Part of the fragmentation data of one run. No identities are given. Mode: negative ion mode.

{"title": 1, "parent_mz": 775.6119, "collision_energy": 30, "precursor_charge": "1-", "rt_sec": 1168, "masses": [117.9971,121.9477,241.2155,303.2312,305.2481,306.2515,523.5511,715.5919,716.5948], "heights": [11,10,13,14,14,12,11,100,15]}

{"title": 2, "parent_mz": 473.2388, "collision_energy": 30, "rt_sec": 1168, "masses": [59.0138,86.0090,87.0089,405.7000], "heights": [100,27,38,29]}

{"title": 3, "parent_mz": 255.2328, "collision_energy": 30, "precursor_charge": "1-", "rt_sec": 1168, "masses": [87.0086,173.0459,255.2327], "heights": [1,1,100]}

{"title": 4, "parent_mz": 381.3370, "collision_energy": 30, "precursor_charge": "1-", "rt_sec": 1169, "masses": [76.9518,121.0295,217.0037,381.3365], "heights": [21,23,38,100]}

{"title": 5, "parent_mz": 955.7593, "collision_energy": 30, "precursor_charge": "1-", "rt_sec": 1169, "masses": [126.0824,281.2493,282.2528,549.0138], "heights": [23,100,36,30]}

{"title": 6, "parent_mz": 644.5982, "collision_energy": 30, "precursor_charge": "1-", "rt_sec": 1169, "masses": [68.2471,331.5159,352.6640,601.2343,644.5982], "heights": [31,31,26,28,100]}

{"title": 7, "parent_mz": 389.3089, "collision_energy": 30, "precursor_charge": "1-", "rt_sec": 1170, "masses": [57.2993,59.0138,216.5707,329.2853,369.2830], "heights": [1,100,1,1,3]}

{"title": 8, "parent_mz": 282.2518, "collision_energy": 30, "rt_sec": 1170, "masses": [82.9259,137.0315,201.0257,282.2512], "heights": [6,7,9,100]}

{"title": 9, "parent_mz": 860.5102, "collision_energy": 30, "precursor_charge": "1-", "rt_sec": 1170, "masses": [95.0845,130.5166,548.0991], "heights": [81,97,100]}

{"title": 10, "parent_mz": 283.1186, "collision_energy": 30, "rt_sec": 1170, "masses": [282.2527,283.1983,283.2641,283.3466], "heights": [2,1,100,1]}

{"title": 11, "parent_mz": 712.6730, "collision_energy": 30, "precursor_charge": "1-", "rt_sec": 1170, "masses": [88.7061,99.6187,106.2078,120.7582,137.5450,463.7777,653.6547], "heights": [28,30,27,29,28,30,100]}

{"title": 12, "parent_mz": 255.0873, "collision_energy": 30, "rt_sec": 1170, "masses": [173.0450], "heights": [100]}

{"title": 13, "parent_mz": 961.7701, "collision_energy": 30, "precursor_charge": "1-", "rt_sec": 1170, "masses": [192.2089,238.2295,293.7914], "heights": [98,100,100]}

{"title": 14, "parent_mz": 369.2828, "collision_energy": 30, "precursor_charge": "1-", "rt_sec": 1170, "masses": [59.0138,99.0082,129.1238,287.9959,369.2855], "heights": [12,12,10,11,100]}

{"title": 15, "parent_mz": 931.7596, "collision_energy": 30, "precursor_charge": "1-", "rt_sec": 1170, "masses": [216.5280,304.8998], "heights": [97,100]}

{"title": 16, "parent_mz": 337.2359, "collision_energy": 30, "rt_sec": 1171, "masses": [116.4562,255.2311], "heights": [16,100]}

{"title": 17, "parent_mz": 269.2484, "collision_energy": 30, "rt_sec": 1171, "masses": [59.0137,269.2496], "heights": [8,100]}

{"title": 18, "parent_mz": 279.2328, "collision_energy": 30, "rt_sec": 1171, "masses": [161.7770,279.2324], "heights": [6,100]}

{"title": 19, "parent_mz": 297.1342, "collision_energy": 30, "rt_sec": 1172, "masses": [121.0294], "heights": [100]}

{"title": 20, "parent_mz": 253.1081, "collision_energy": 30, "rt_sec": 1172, "masses": [57.0346,71.0417,166.1079,209.1549], "heights": [39,37,38,100]}

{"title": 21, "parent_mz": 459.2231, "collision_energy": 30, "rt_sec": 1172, "masses": [59.0139,360.3061], "heights": [100,33]}

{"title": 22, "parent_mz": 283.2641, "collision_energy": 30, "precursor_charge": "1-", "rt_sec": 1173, "masses": [283.1974,283.2641,283.3465], "heights": [1,100,1]}

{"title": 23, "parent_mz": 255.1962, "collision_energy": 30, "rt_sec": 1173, "masses": [255.1234,255.1985,255.2325], "heights": [1,6,100]}

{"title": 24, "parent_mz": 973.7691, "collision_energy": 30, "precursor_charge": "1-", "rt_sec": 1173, "masses": [103.0725,103.2753,109.2106,110.2719,123.7158,124.4914,131.1373,185.6854,360.5709], "heights": [79,84,80,81,78,74,81,100,81]}

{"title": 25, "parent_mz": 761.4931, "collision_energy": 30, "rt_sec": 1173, "masses": [152.9957,277.2183,279.2332,280.2371,281.2489,282.2514,303.2328,304.2375,305.2484,306.2528,439.2241,441.2404,504.3254,724.6807,725.6826], "heights": [33,6,38,4,28,3,70,12,100,14,8,8,3,20,30]}

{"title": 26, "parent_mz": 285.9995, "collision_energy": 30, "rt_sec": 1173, "masses": [58.9520,59.0138,59.0358,225.9801], "heights": [14,100,15,24]}

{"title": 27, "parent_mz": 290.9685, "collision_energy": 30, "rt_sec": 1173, "masses": [53.6427,56.2354,56.5620,59.0140,61.9882,66.1305,69.7989,93.3870,101.2361,143.1980,159.2544,176.1057], "heights": [5,5,4,11,100,4,5,5,6,5,5,5]}

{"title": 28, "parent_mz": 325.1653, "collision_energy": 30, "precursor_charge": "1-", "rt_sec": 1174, "masses": [132.1262,325.1642], "heights": [57,100]}

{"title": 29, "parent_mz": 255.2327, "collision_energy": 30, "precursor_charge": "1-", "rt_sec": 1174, "masses": [173.0453,255.2326], "heights": [1,100]}

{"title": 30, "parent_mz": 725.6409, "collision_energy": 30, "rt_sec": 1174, "masses": [269.2477,270.2518,281.2475,282.2510,298.2758,299.2793,365.3786,366.3813,393.3726,394.3773,410.4001,411.3853,412.3881,437.4187,453.4129,454.4261,455.4298,466.4250,467.4307,665.6602,693.6579,707.6716], "heights": [35,15,30,19,15,9,37,39,12,9,19,94,100,12,9,53,84,38,64,35,8,18]}

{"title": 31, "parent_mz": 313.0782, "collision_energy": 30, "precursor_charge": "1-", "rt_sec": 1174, "masses": [59.0139,87.0090,91.0220,218.1828], "heights": [26,11,100,7]}

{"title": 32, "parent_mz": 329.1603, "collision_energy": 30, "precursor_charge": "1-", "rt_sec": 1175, "masses": [59.0139,87.0086,143.0717,164.8885,201.8955,322.1670,329.1629], "heights": [100,46,63,28,27,29,85]}

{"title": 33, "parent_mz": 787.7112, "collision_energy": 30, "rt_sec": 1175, "masses": [106.9645,170.9390,234.2337,267.2332,391.4032,727.6932], "heights": [14,15,14,17,16,100]}

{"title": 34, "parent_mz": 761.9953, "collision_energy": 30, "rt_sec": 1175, "masses": [90.9645,152.9958,201.9960,277.2203,279.2329,280.2386,281.2490,282.2510,303.2330,304.2372,305.2483,306.2533,439.2245,441.2419,724.6793,725.6871], "heights": [4,29,4,4,38,6,40,4,82,14,100,22,7,7,8,15]}

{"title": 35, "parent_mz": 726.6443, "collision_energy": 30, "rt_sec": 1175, "masses": [136.1110,269.2467,279.2321,281.2492,282.2512,336.9372,365.3755,366.3831,367.3866,411.3919,412.3865,413.3892,454.4243,455.4291,456.4304,467.4291,468.4322,666.6607], "heights": [22,27,29,35,25,21,29,54,24,60,100,92,39,82,33,62,53,48]}

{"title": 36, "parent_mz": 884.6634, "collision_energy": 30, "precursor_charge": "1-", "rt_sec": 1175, "masses": [100.9335,158.9758,281.2464], "heights": [100,64,17]}

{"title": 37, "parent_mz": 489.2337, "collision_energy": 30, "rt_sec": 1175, "masses": [59.0138,99.0452,253.9895,470.5267], "heights": [100,49,45,60]}

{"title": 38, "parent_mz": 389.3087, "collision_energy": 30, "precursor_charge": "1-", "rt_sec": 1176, "masses": [59.0138,369.2854], "heights": [100,2]}

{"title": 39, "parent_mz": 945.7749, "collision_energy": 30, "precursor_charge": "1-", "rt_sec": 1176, "masses": [116.0160,132.8082,265.5335], "heights": [90,94,100]}

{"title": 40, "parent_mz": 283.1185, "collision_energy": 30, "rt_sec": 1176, "masses": [282.2510,283.1985,283.2641], "heights": [1,1,100]}

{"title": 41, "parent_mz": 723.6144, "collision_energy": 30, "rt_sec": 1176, "masses": [223.2071,249.2242,281.2502,312.0891,365.3781,378.3831,410.4021,411.3886,420.4218,421.4255,437.4170,454.4276,466.4221,633.6403,662.6463,663.6501,664.6587,706.6781], "heights": [12,9,17,6,7,9,7,24,24,21,6,24,10,13,16,100,32,7]}

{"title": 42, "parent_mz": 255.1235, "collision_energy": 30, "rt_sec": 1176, "masses": [173.0455], "heights": [100]}

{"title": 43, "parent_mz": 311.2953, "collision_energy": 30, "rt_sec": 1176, "masses": [110.9079,150.0177,184.1640,223.2070,267.1959,267.7404,311.2973], "heights": [16,16,17,49,30,17,100]}

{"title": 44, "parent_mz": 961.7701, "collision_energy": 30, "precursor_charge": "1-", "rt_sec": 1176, "masses": [111.9443,137.1545,176.9857,183.2195,194.9785,238.1518,291.8921,303.3223,335.2184,423.4173,464.9629,555.9601,635.5790,656.5479,670.5139,684.0039,684.9230,705.9191,712.5242,727.0224,731.6273,785.4976], "heights": [87,85,85,90,87,85,85,96,84,94,98,90,85,95,91,84,100,85,97,86,83,91]}

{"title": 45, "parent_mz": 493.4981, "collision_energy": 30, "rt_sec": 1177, "masses": [59.0138,61.9883,80.8914,97.0661,183.9868,315.9266,318.1852,408.8800,493.5026], "heights": [30,28,18,17,15,15,17,18,100]}

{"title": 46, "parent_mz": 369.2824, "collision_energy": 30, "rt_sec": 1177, "masses": [59.0139,99.0086,255.1188,270.7560,369.2848], "heights": [22,34,11,15,100]}

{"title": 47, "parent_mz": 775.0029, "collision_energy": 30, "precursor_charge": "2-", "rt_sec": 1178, "masses": [152.9956,189.4593,303.2329,304.2365,305.2024,305.2107,305.2483,305.2941,306.2507,307.2603,439.2263,441.2397,442.2448,715.5930,993.8060,1510.8439], "heights": [15,1,35,7,3,1,100,2,21,4,4,9,3,12,2,2]}

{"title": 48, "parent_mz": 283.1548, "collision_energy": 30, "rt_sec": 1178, "masses": [59.0136], "heights": [100]}

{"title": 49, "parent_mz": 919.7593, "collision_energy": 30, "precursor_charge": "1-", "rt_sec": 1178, "masses": [118.2235,120.8590,201.4750,214.6399,774.2864], "heights": [90,77,94,77,100]}

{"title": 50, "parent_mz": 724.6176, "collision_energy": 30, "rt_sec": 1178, "masses": [225.2217,269.2491,281.2502,283.2648,295.2631,365.3791,377.3791,394.4047,395.3898,397.3697,411.3857,420.4205,436.4171,440.4091,452.4108,454.4266,466.4252,616.6409,632.6364,646.6387,664.6614,665.6647], "heights": [2,2,2,2,2,3,5,2,4,6,6,22,6,3,2,5,4,6,8,2,100,9]}

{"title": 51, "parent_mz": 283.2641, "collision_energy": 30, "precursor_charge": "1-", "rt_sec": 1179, "masses": [283.1973,283.2640,283.3292,283.3464], "heights": [1,100,1,1]}

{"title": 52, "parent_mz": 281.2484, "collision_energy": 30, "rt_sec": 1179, "masses": [86.7475,281.2484], "heights": [1,100]}

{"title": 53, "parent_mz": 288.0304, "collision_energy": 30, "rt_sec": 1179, "masses": [59.0138,185.9624,203.9729,227.9730,228.9805], "heights": [100,5,11,15,5]}

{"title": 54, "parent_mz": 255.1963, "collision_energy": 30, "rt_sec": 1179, "masses": [173.0451,255.1982], "heights": [11,100]}

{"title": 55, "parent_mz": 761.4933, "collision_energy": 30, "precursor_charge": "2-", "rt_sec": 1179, "masses": [152.9966,210.3268,279.2334,281.2498,303.2332,304.2385,305.2492,306.2528,399.5281,439.2307,782.6503,1329.7155], "heights": [29,8,38,36,86,20,100,23,9,14,9,9]}

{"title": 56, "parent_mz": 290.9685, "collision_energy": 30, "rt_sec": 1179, "masses": [59.0138,61.9882,64.6785,104.3588,244.9780,270.3770], "heights": [13,100,4,4,4,4]}

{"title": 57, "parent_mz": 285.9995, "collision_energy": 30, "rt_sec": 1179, "masses": [59.0138,60.7583,109.6365], "heights": [100,15,12]}

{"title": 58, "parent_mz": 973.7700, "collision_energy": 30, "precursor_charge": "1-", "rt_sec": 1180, "masses": [149.5549,463.9109,466.4294,971.3590], "heights": [95,100,99,94]}

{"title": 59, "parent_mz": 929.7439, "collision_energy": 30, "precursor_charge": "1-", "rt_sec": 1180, "masses": [121.2604,135.6304,320.5679,418.3802,503.2173,583.3278], "heights": [22,21,22,23,100,22]}

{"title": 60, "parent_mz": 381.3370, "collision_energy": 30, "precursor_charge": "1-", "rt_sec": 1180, "masses": [69.5531,108.9961,135.8327,381.3319], "heights": [21,24,24,100]}

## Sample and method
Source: Caenorhabditis elegans
MS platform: Thermo Orbitrap ID-X Tribrid
Run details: genotype: wild type; medium: NGM plates with OP50, 51 mM NaCl; time: day 1 adult; method: negative mode lipidomics, C18; material: whole worms (day 1 adults); sample source: C.Elegans tissue
Data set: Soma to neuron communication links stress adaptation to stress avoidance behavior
